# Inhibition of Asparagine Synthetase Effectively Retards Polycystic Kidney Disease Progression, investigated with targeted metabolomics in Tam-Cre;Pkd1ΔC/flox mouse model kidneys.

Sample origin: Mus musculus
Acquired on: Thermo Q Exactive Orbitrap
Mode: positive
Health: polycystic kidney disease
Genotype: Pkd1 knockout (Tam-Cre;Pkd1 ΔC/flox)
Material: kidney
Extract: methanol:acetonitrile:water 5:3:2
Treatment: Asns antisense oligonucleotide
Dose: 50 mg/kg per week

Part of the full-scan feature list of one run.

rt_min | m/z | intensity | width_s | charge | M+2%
3.87 | 113.021 | 1.5e5 | 2 | - | -
3.87 | 177.980 | 1.2e5 | 1 | - | -
3.87 | 206.020 | 1.9e5 | 3 | - | -
3.88 | 107.020 | 5.8e5 | 4 | - | -
3.88 | 133.927 | 2.2e5 | 2 | - | -
3.88 | 415.171 | 1.7e5 | 4 | - | -
3.88 | 310.162 | 1.3e6 | 5 | - | -
3.88 | 174.957 | 2.3e5 | 3 | - | -
3.88 | 360.124 | 1.8e5 | 3 | - | -
3.88 | 102.055 | 1.7e5 | 3 | - | -
3.88 | 113.071 | 1.6e5 | 3 | - | -
3.88 | 156.995 | 1.3e5 | 4 | - | -
3.88 | 144.065 | 1.1e5 | 2 | - | -
3.88 | 105.520 | 1.1e6 | 4 | - | -
3.88 | 277.860 | 3.7e5 | 4 | - | -
3.88 | 149.940 | 3.0e5 | 3 | - | -
3.88 | 173.960 | 2.2e5 | 4 | - | -
3.88 | 303.884 | 1.9e5 | 4 | - | -
3.88 | 145.986 | 1.2e5 | 2 | - | -
3.88 | 152.489 | 1.1e5 | 3 | - | -
3.89 | 318.887 | 1.4e6 | 4 | - | -
3.89 | 131.035 | 7.2e5 | 4 | - | -
3.89 | 131.930 | 6.8e5 | 3 | - | -
3.89 | 213.983 | 6.7e5 | 2 | - | -
3.89 | 289.649 | 3.1e5 | 3 | - | -
3.89 | 295.871 | 3.0e5 | 2 | - | -
3.89 | 215.980 | 2.3e5 | 4 | - | -
3.89 | 316.891 | 2.0e5 | 3 | - | -
3.89 | 191.962 | 1.8e5 | 2 | - | -
3.89 | 98.514 | 1.1e6 | 5 | - | -
3.89 | 69.495 | 2.3e5 | 5 | - | -
3.89 | 98.521 | 1.6e5 | 4 | - | -
3.89 | 101.011 | 1.6e5 | 6 | - | -
3.89 | 141.962 | 1.3e5 | 2 | - | -
3.90 | 125.536 | 5.3e5 | 5 | - | -
3.90 | 320.883 | 4.9e5 | 3 | - | -
3.90 | 113.029 | 4.7e5 | 1 | - | -
3.90 | 201.976 | 4.6e5 | 2 | - | -
3.90 | 280.915 | 4.0e5 | 3 | - | -
3.90 | 111.530 | 3.9e5 | 1 | - | -
3.90 | 155.987 | 3.3e5 | 4 | - | -
3.90 | 170.961 | 3.1e5 | 4 | - | -
3.90 | 270.106 | 1.8e5 | 2 | - | -
3.90 | 91.028 | 1.5e5 | 3 | - | -
3.90 | 242.884 | 1.4e5 | 2 | - | -
3.90 | 254.915 | 1.4e5 | 2 | - | -
3.90 | 199.975 | 1.3e6 | 3 | - | -
3.90 | 137.988 | 7.1e5 | 9 | - | -
3.90 | 259.894 | 7.0e5 | 5 | - | -
3.90 | 224.012 | 6.6e5 | 12 | - | -
3.90 | 283.910 | 4.4e5 | 2 | - | -
3.90 | 169.977 | 3.6e5 | 11 | - | -
3.90 | 67.996 | 3.2e5 | 5 | - | -
3.90 | 249.593 | 2.4e5 | 9 | - | -
3.90 | 301.887 | 2.3e5 | 6 | - | -
3.90 | 285.400 | 2.2e5 | 1 | - | -
3.90 | 203.971 | 1.7e5 | 5 | - | -
3.90 | 145.990 | 1.7e5 | 4 | - | -
3.90 | 78.500 | 1.5e5 | 4 | - | -
3.91 | 90.005 | 1.1e6 | 8 | - | -
3.91 | 241.884 | 8.5e5 | 3 | - | -
3.91 | 276.897 | 2.3e5 | 4 | - | -
3.91 | 113.518 | 1.9e5 | 7 | - | -
3.91 | 482.361 | 1.6e5 | 4 | - | -
3.91 | 158.949 | 1.5e5 | 1 | - | -
3.91 | 143.963 | 1.4e5 | 2 | - | -
3.91 | 138.995 | 1.2e6 | 6 | - | -
3.91 | 109.524 | 1.2e6 | 9 | - | -
3.91 | 155.991 | 1.1e6 | 10 | - | -
3.91 | 119.029 | 8.3e5 | 5 | - | -
3.91 | 117.530 | 6.5e5 | 7 | - | -
3.91 | 139.041 | 5.3e5 | 4 | - | -
3.91 | 119.086 | 5.0e5 | 3 | - | -
3.91 | 96.961 | 3.5e5 | 5 | - | -
3.91 | 169.006 | 3.0e5 | 8 | - | -
3.91 | 405.239 | 1.4e5 | 5 | - | -
3.92 | 99.011 | 1.5e6 | 8 | - | -
3.92 | 139.963 | 1.4e6 | 8 | - | -
3.92 | 158.003 | 1.1e6 | 16 | - | -
3.92 | 96.515 | 3.9e5 | 6 | - | -
3.92 | 299.913 | 3.9e5 | 4 | - | -
3.92 | 289.157 | 2.9e5 | 4 | - | -
3.92 | 878.449 | 2.8e5 | 2 | - | -
3.92 | 234.459 | 2.2e5 | 4 | - | -
3.92 | 106.022 | 1.6e5 | 6 | - | -
3.92 | 284.910 | 1.6e5 | 3 | - | -
3.92 | 77.500 | 1.3e5 | 2 | - | -
3.92 | 87.004 | 1.2e6 | 11 | - | -
3.92 | 200.000 | 8.0e5 | 9 | - | -
3.92 | 196.017 | 7.3e5 | 12 | - | -
3.92 | 157.974 | 4.5e5 | 6 | - | -
3.92 | 99.516 | 3.3e5 | 2 | - | -
3.92 | 72.937 | 3.3e5 | 2 | - | -
3.92 | 118.017 | 2.3e5 | 3 | - | -
3.92 | 303.904 | 2.2e5 | 8 | - | -
3.92 | 115.979 | 2.0e5 | 6 | - | -
3.92 | 114.961 | 2.0e5 | 9 | - | -
3.92 | 288.893 | 4.8e5 | 1 | - | -
3.92 | 113.029 | 3.6e5 | 3 | - | -
3.92 | 122.964 | 2.7e5 | 8 | - | -
3.92 | 456.168 | 2.2e5 | 9 | - | -
3.92 | 121.966 | 2.0e5 | 6 | - | -
3.92 | 167.986 | 1.9e5 | 5 | - | -
3.92 | 270.887 | 1.7e5 | 4 | - | -
3.92 | 187.983 | 1.2e5 | 5 | - | -
3.92 | 140.991 | 1.0e5 | 3 | - | -
3.93 | 98.016 | 5.9e5 | 4 | - | -
3.93 | 101.012 | 2.1e5 | 4 | - | -
3.93 | 70.013 | 1.9e5 | 4 | - | -
3.93 | 120.526 | 1.6e5 | 5 | - | -
3.93 | 411.021 | 1.4e5 | 1 | - | -
3.93 | 326.920 | 7.9e5 | 4 | - | -
3.93 | 113.961 | 2.7e5 | 2 | - | -
3.93 | 89.003 | 2.0e5 | 6 | - | -
3.93 | 90.510 | 1.9e5 | 6 | - | -
3.93 | 157.006 | 1.6e5 | 5 | - | -
3.93 | 153.998 | 1.6e5 | 5 | - | -
3.93 | 118.029 | 1.3e5 | 7 | - | -
3.93 | 158.973 | 9.9e4 | 2 | - | -
3.94 | 172.006 | 1.0e6 | 10 | - | -
3.94 | 97.969 | 4.8e5 | 9 | - | -
3.94 | 166.991 | 3.8e5 | 6 | - | -
3.94 | 155.987 | 3.1e5 | 2 | - | -
3.94 | 252.401 | 3.1e5 | 2 | - | -
3.94 | 100.932 | 2.2e5 | 5 | - | -
3.94 | 130.979 | 1.9e5 | 6 | - | -
3.94 | 318.792 | 1.8e5 | 8 | - | -
3.94 | 563.555 | 1.4e5 | 2 | - | -
3.94 | 153.959 | 1.4e5 | 5 | - | -
3.94 | 121.065 | 2.5e5 | 3 | - | -
3.95 | 98.014 | 1.2e6 | 2 | 1 | -
3.95 | 183.986 | 1.2e6 | 10 | - | -
3.95 | 285.894 | 1.0e6 | 6 | - | -
3.95 | 114.964 | 9.8e5 | 9 | - | -
3.95 | 117.028 | 6.1e5 | 4 | - | -
3.95 | 127.979 | 3.6e5 | 3 | - | -
3.95 | 140.981 | 2.7e5 | 3 | - | -
3.95 | 300.920 | 2.6e5 | 6 | - | -
3.95 | 520.340 | 1.9e5 | 5 | - | -
3.95 | 196.997 | 1.6e5 | 4 | - | -
3.95 | 140.041 | 1.3e5 | 3 | - | -
3.95 | 193.999 | 1.3e5 | 5 | - | -
3.95 | 200.996 | 1.2e6 | 9 | - | -
3.95 | 105.016 | 7.3e5 | 4 | - | -
3.95 | 98.016 | 4.6e5 | 4 | - | -
3.95 | 287.633 | 4.4e5 | 4 | 2 | -
3.95 | 183.982 | 3.9e5 | 6 | - | -
3.95 | 155.987 | 3.9e5 | 2 | - | -
3.95 | 182.980 | 3.6e5 | 4 | - | -
3.95 | 272.914 | 2.9e5 | 4 | - | -
3.95 | 226.966 | 1.8e5 | 3 | - | -
3.95 | 115.527 | 1.7e5 | 5 | - | -
3.95 | 133.033 | 1.6e5 | 3 | - | -
3.95 | 135.970 | 9.9e4 | 2 | - | -
3.96 | 131.035 | 6.6e5 | 3 | - | -
3.96 | 247.943 | 3.6e5 | 4 | - | -
3.96 | 129.979 | 3.6e5 | 8 | - | -
3.96 | 107.518 | 3.6e5 | 11 | - | -
3.96 | 129.536 | 3.3e5 | 4 | - | -
3.96 | 160.964 | 2.9e5 | 7 | - | -
3.96 | 286.892 | 2.8e5 | 8 | - | -
3.96 | 197.001 | 2.2e5 | 5 | - | -
3.96 | 290.913 | 1.7e5 | 5 | - | -
3.96 | 145.954 | 1.6e5 | 6 | - | -
3.96 | 364.798 | 1.5e5 | 3 | - | -
3.96 | 199.000 | 1.3e5 | 4 | - | -
3.96 | 107.020 | 7.2e5 | 5 | - | -
3.96 | 181.996 | 4.8e5 | 6 | - | -
3.96 | 359.819 | 3.7e5 | 6 | - | -
3.96 | 188.000 | 3.3e5 | 9 | - | -
3.96 | 246.862 | 3.0e5 | 8 | - | -
3.96 | 199.949 | 2.7e5 | 4 | - | -
3.96 | 288.890 | 1.9e5 | 8 | - | -
3.96 | 118.029 | 1.7e5 | 4 | - | -
3.96 | 404.816 | 1.5e5 | 3 | - | -
3.96 | 173.001 | 1.4e5 | 4 | - | -
3.96 | 165.994 | 1.3e5 | 6 | - | -
3.96 | 99.015 | 1.3e5 | 4 | - | -
3.96 | 93.004 | 1.1e5 | 5 | - | -
3.97 | 182.988 | 7.4e5 | 2 | - | -
3.97 | 201.991 | 5.7e5 | 10 | - | -
3.97 | 143.959 | 3.7e5 | 1 | - | -
3.97 | 77.001 | 3.2e5 | 7 | - | -
3.97 | 72.937 | 2.3e5 | 3 | - | -
3.97 | 182.496 | 2.1e5 | 1 | - | -
3.97 | 193.504 | 2.0e5 | 7 | - | -
3.97 | 163.491 | 1.4e5 | 3 | - | -
3.97 | 222.951 | 1.3e5 | 2 | - | -
3.97 | 102.128 | 1.3e5 | 2 | - | -
3.97 | 336.803 | 1.1e5 | 3 | - | -
3.97 | 105.520 | 1.5e6 | 7 | - | -
3.97 | 203.081 | 3.8e5 | 16 | - | -
3.97 | 137.483 | 1.9e5 | 4 | - | -
3.97 | 270.106 | 1.4e5 | 2 | - | -
3.97 | 202.509 | 1.3e5 | 4 | - | -
3.97 | 170.985 | 1.1e5 | 3 | - | -
3.97 | 681.361 | 9.9e4 | 3 | - | -
3.97 | 213.946 | 5.5e5 | 6 | - | -
3.97 | 125.964 | 4.6e5 | 7 | - | -
3.97 | 161.494 | 4.4e5 | 5 | - | -
3.97 | 182.990 | 3.8e5 | 2 | - | -
3.97 | 154.995 | 3.0e5 | 5 | - | -
3.97 | 193.989 | 2.3e5 | 3 | - | -
3.97 | 160.970 | 2.1e5 | 8 | - | -
3.97 | 91.009 | 2.1e5 | 3 | - | -
3.97 | 109.516 | 1.8e5 | 2 | - | -
3.97 | 169.658 | 1.8e5 | 4 | - | -
3.97 | 177.980 | 1.7e5 | 4 | - | -
3.97 | 119.536 | 1.4e5 | 5 | - | -
3.97 | 126.030 | 1.2e5 | 4 | - | -
3.97 | 160.984 | 1.1e5 | 7 | - | -
3.98 | 119.523 | 7.5e5 | 8 | - | -
3.98 | 99.010 | 5.5e5 | 8 | - | -
3.98 | 199.029 | 2.4e5 | 15 | - | -
3.98 | 120.026 | 2.4e5 | 4 | - | -
3.98 | 155.975 | 2.1e5 | 3 | - | -
3.98 | 251.929 | 1.5e5 | 4 | - | -
3.98 | 153.127 | 8.8e4 | 4 | - | -
3.98 | 108.015 | 5.6e5 | 9 | - | -
3.98 | 247.468 | 2.1e5 | 5 | - | -
3.98 | 158.993 | 2.0e5 | 6 | - | -
3.98 | 173.985 | 1.3e5 | 4 | - | -
3.98 | 170.488 | 1.3e5 | 4 | - | -
3.99 | 138.480 | 9.9e5 | 8 | - | -
3.99 | 107.020 | 5.7e5 | 5 | - | -
3.99 | 143.959 | 3.0e5 | 1 | - | -
3.99 | 138.980 | 2.5e5 | 3 | - | -
3.99 | 199.639 | 8.0e4 | 2 | - | -
3.99 | 195.993 | 1.6e6 | 5 | - | -
3.99 | 191.001 | 3.1e5 | 3 | - | -
3.99 | 155.987 | 2.5e5 | 2 | - | -
3.99 | 85.076 | 1.9e5 | 2 | - | -
3.99 | 441.189 | 1.8e5 | 6 | - | -
3.99 | 137.964 | 1.4e5 | 2 | - | -
3.99 | 102.509 | 1.3e5 | 3 | - | -
3.99 | 115.522 | 1.3e5 | 3 | - | -
3.99 | 173.996 | 9.6e4 | 2 | - | -
4.00 | 96.011 | 1.7e5 | 2 | - | -
4.00 | 83.536 | 1.5e5 | 5 | - | -
4.00 | 113.518 | 1.5e5 | 3 | - | -
4.00 | 288.135 | 1.4e5 | 1 | - | -
4.00 | 143.997 | 1.2e5 | 4 | - | -
4.00 | 117.028 | 3.9e5 | 3 | - | -
4.00 | 119.517 | 1.6e5 | 4 | - | -
4.00 | 138.980 | 1.6e5 | 6 | - | -
4.00 | 184.002 | 1.3e5 | 1 | - | -
4.00 | 123.040 | 1.2e5 | 9 | - | -
4.00 | 143.034 | 1.1e5 | 1 | - | -
4.01 | 111.018 | 1.0e5 | 4 | - | -
4.01 | 115.979 | 7.6e4 | 3 | - | -
4.01 | 94.547 | 1.4e5 | 5 | - | -
4.01 | 83.039 | 8.8e4 | 2 | - | -
4.01 | 235.973 | 7.9e4 | 3 | - | -
4.01 | 124.039 | 7.8e4 | 3 | - | -
4.01 | 110.519 | 1.4e6 | 2 | - | -
4.01 | 79.018 | 9.7e4 | 4 | - | -
4.01 | 69.494 | 9.4e4 | 4 | - | -
4.02 | 394.012 | 1.3e5 | 4 | - | -
4.02 | 124.087 | 6.7e4 | 5 | - | -
4.02 | 147.970 | 2.1e5 | 4 | - | -
4.02 | 196.997 | 8.1e4 | 4 | - | -
4.03 | 111.023 | 3.0e5 | 2 | - | -
4.03 | 92.504 | 1.0e5 | 9 | - | -
4.03 | 103.956 | 7.5e4 | 4 | - | -
4.03 | 111.522 | 1.2e6 | 7 | - | -
4.03 | 411.021 | 2.8e5 | 6 | - | -
4.03 | 270.106 | 8.0e4 | 8 | - | -
4.03 | 221.994 | 7.6e4 | 6 | - | -
4.04 | 113.029 | 1.7e5 | 2 | - | -
4.04 | 140.981 | 6.8e4 | 3 | - | -
4.04 | 233.470 | 1.2e5 | 6 | - | -
4.04 | 69.495 | 9.7e4 | 4 | - | -
4.04 | 93.004 | 7.5e4 | 2 | - | -
4.04 | 170.985 | 6.7e4 | 3 | - | -
4.05 | 110.523 | 1.6e5 | 3 | - | -
4.05 | 563.555 | 1.6e5 | 5 | - | -
4.05 | 354.932 | 1.0e5 | 3 | - | -
4.05 | 114.961 | 9.8e4 | 4 | - | -
4.05 | 85.076 | 8.5e4 | 1 | - | -
4.05 | 124.978 | 7.5e4 | 2 | - | -
4.05 | 129.524 | 6.7e4 | 2 | - | -
4.05 | 149.988 | 3.3e5 | 6 | - | -
4.05 | 69.994 | 1.1e5 | 5 | - | -
4.05 | 89.003 | 8.8e4 | 3 | - | -
4.05 | 149.940 | 8.4e4 | 6 | - | -
4.05 | 290.913 | 7.1e4 | 5 | - | -
4.05 | 275.938 | 6.8e4 | 3 | - | -
4.05 | 187.126 | 6.8e4 | 2 | - | -
4.06 | 404.816 | 1.2e5 | 9 | - | -
4.06 | 258.886 | 7.4e4 | 1 | - | -
4.06 | 144.982 | 1.6e6 | 2 | - | -
4.06 | 131.023 | 9.3e4 | 9 | - | -
4.06 | 112.024 | 8.6e4 | 4 | - | -
4.06 | 117.935 | 7.5e4 | 3 | - | -
4.06 | 98.521 | 7.5e4 | 8 | - | -
4.06 | 235.973 | 6.9e4 | 3 | - | -
4.06 | 68.993 | 1.3e6 | 5 | - | -
4.06 | 155.987 | 1.1e5 | 2 | - | -
4.06 | 126.055 | 6.6e4 | 2 | - | -
4.07 | 77.001 | 1.2e5 | 3 | - | -
4.07 | 184.989 | 1.1e5 | 1 | - | -
4.07 | 168.484 | 1.0e5 | 8 | - | -
4.07 | 170.961 | 9.3e4 | 9 | - | -
4.07 | 98.510 | 5.2e5 | 4 | - | -
4.07 | 131.904 | 7.3e4 | 4 | - | -
4.07 | 169.002 | 7.2e4 | 2 | - | -
4.07 | 128.904 | 6.9e4 | 3 | - | -
4.08 | 101.012 | 1.2e5 | 6 | - | -
4.08 | 200.991 | 1.0e5 | 3 | - | -
4.08 | 94.547 | 8.5e4 | 2 | - | -
4.08 | 171.993 | 9.4e5 | 4 | 1 | -
4.08 | 131.035 | 8.5e4 | 6 | - | -
4.09 | 109.524 | 3.3e5 | 6 | - | -
4.10 | 144.982 | 1.3e6 | 5 | - | -
4.10 | 147.970 | 3.4e5 | 9 | - | -
4.10 | 107.020 | 2.6e5 | 9 | - | -
4.10 | 113.029 | 1.4e5 | 4 | - | -
4.10 | 185.963 | 9.4e4 | 9 | - | -
4.10 | 157.086 | 6.9e4 | 5 | - | -
4.10 | 102.010 | 6.8e4 | 2 | - | -
4.10 | 90.507 | 1.0e6 | 8 | - | -
4.10 | 171.993 | 1.3e6 | 1 | - | -
4.10 | 91.505 | 4.1e5 | 2 | - | -
4.10 | 304.892 | 3.8e5 | 15 | - | -
4.10 | 143.959 | 1.3e5 | 5 | - | -
4.11 | 227.983 | 2.3e5 | 15 | - | -
4.11 | 294.863 | 1.2e5 | 14 | - | -
4.11 | 67.996 | 9.9e4 | 2 | - | -
4.11 | 119.517 | 8.8e4 | 6 | - | -
4.11 | 187.959 | 8.4e4 | 2 | - | -
4.11 | 301.474 | 8.1e4 | 4 | - | -
4.11 | 169.658 | 7.4e4 | 4 | - | -
4.11 | 154.986 | 9.2e4 | 2 | - | -
4.12 | 77.999 | 1.3e6 | 1 | - | -
4.12 | 69.495 | 6.7e4 | 4 | - | -
4.12 | 171.993 | 1.1e6 | 1 | 1 | -
4.12 | 89.011 | 1.3e5 | 6 | - | -
4.12 | 199.975 | 9.7e4 | 5 | - | -
4.12 | 191.962 | 7.2e4 | 14 | - | -
4.13 | 176.972 | 8.7e5 | 7 | - | -
4.13 | 88.039 | 6.8e4 | 1 | - | -
4.13 | 132.035 | 6.7e4 | 2 | - | -
4.13 | 155.987 | 1.1e5 | 2 | - | -
4.14 | 200.991 | 1.0e5 | 12 | - | -
4.14 | 187.959 | 7.7e4 | 3 | - | -
4.15 | 171.993 | 1.3e6 | 2 | - | -
4.15 | 68.993 | 9.2e5 | 2 | - | -
4.15 | 156.976 | 1.9e5 | 7 | - | -
4.15 | 113.029 | 1.5e5 | 1 | - | -
4.15 | 96.961 | 1.4e5 | 9 | - | -
4.15 | 169.998 | 1.3e5 | 5 | - | -
4.15 | 154.994 | 7.5e4 | 5 | - | -
4.16 | 184.986 | 1.0e6 | 1 | - | -
4.16 | 94.547 | 6.9e4 | 4 | - | -
4.16 | 111.522 | 7.1e5 | 7 | - | -
4.16 | 81.521 | 5.9e5 | 2 | - | -
4.16 | 113.029 | 8.8e4 | 1 | - | -
4.17 | 276.897 | 3.0e5 | 18 | - | -
4.17 | 197.992 | 1.4e5 | 8 | - | -
4.17 | 72.937 | 6.9e4 | 5 | - | -
4.17 | 199.988 | 1.6e6 | 20 | - | -
4.17 | 100.510 | 1.1e6 | 1 | - | -
4.17 | 108.518 | 1.2e5 | 1 | - | -
4.18 | 91.505 | 3.2e5 | 10 | - | -
4.18 | 85.076 | 8.6e4 | 3 | - | -
4.18 | 68.993 | 8.7e5 | 5 | - | -
4.18 | 119.029 | 1.9e5 | 3 | - | -
4.18 | 172.996 | 7.0e4 | 4 | - | -
4.19 | 217.998 | 1.2e5 | 11 | - | -
4.19 | 190.993 | 8.1e4 | 9 | - | -
4.19 | 116.962 | 6.7e4 | 32 | - | -
4.19 | 77.999 | 1.0e6 | 9 | - | -
4.19 | 143.959 | 7.6e4 | 1 | - | -
4.19 | 89.003 | 6.6e4 | 5 | - | -
4.20 | 90.526 | 1.2e6 | 1 | - | -
4.20 | 117.028 | 8.5e4 | 3 | - | -
4.20 | 199.975 | 7.1e4 | 7 | - | -
4.21 | 90.526 | 1.2e6 | 1 | - | -
4.21 | 112.520 | 2.1e5 | 6 | - | -
4.22 | 109.023 | 1.5e6 | 2 | - | -
4.22 | 148.977 | 4.5e5 | 17 | - | -
4.23 | 100.510 | 1.1e6 | 7 | - | -
4.23 | 77.001 | 6.7e4 | 5 | - | -
4.23 | 171.993 | 1.1e6 | 4 | - | -
4.23 | 119.029 | 1.4e5 | 2 | - | -
4.23 | 170.469 | 8.3e4 | 5 | - | -
4.23 | 181.996 | 7.4e4 | 2 | - | -
4.24 | 90.507 | 6.1e5 | 3 | - | -
4.24 | 119.086 | 4.3e5 | 6 | - | -
4.24 | 143.959 | 8.8e4 | 5 | - | -
4.24 | 118.528 | 1.1e6 | 1 | - | -
4.24 | 184.986 | 7.3e5 | 2 | - | -
4.24 | 162.998 | 1.5e5 | 11 | - | -
4.25 | 90.526 | 1.2e6 | 3 | - | -
4.25 | 156.991 | 4.2e5 | 5 | - | -
4.25 | 108.518 | 1.1e5 | 4 | - | -
4.26 | 158.003 | 6.8e5 | 5 | - | -
4.26 | 119.029 | 9.1e4 | 1 | - | -
4.27 | 68.993 | 5.3e5 | 2 | - | -
4.27 | 184.986 | 5.9e5 | 1 | - | -
